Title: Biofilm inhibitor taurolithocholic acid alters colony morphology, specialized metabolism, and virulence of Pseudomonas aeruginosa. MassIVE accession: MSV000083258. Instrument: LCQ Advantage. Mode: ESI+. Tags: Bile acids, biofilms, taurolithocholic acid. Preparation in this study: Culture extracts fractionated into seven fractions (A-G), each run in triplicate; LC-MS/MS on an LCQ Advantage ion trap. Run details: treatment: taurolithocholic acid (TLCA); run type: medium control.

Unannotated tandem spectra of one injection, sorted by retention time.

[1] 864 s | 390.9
m/e	rel_int %
112.3	2
148.9	100
162.9	3
166.6	51
180.6	3
259.4	4
260.4	19
278.6	68

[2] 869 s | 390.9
m/e	rel_int %
112.5	3
148.2	1
148.9	100
162.9	2
165.8	2
166.7	51
180.5	2
260.3	19
277.8	2
278.6	76

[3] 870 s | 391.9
m/e	rel_int %
112.5	6
148.9	87
163.0	3
166.6	36
180.6	6
258.7	4
259.8	13
260.4	47
278.7	100
279.5	5

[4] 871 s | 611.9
m/e	rel_int %
298.5	13
299.6	22
354.8	67
355.8	81
356.8	100
370.6	11
371.6	11
386.4	16
594.0	13
611.8	22

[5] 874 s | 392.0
m/e	rel_int %
112.5	7
148.9	80
150.1	3
166.7	36
258.5	2
259.6	8
260.4	49
277.7	4
278.7	100
279.7	5

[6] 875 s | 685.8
m/e	rel_int %
354.8	5
355.8	7
356.9	4
358.4	21
359.5	15
360.3	8
428.8	56
429.8	100
430.8	44
461.3	3

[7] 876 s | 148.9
m/e	rel_int %
72.8	3
85.6	4
106.6	2
116.6	3
120.6	3
121.8	1
129.7	1
130.7	3
146.8	1
148.8	100

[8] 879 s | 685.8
m/e	rel_int %
354.8	11
355.8	10
358.5	22
359.5	22
360.4	6
428.8	71
429.8	100
430.8	22
461.4	6
667.5	6

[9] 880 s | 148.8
m/e	rel_int %
70.8	1
72.7	1
100.4	1
104.8	2
106.5	2
107.8	1
116.6	3
130.0	4
130.7	4
148.8	100

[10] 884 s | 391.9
m/e	rel_int %
112.6	7
148.9	97
166.0	2
166.7	39
180.6	3
258.9	3
259.8	14
260.5	54
277.8	2
278.6	100

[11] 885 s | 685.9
m/e	rel_int %
354.8	12
355.8	9
356.9	8
358.4	19
359.6	18
360.6	12
428.8	82
429.8	100
430.8	40
461.5	6

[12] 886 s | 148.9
m/e	rel_int %
72.9	2
106.9	1
121.8	1
130.6	3
131.6	1
134.3	2
146.9	2
148.8	100
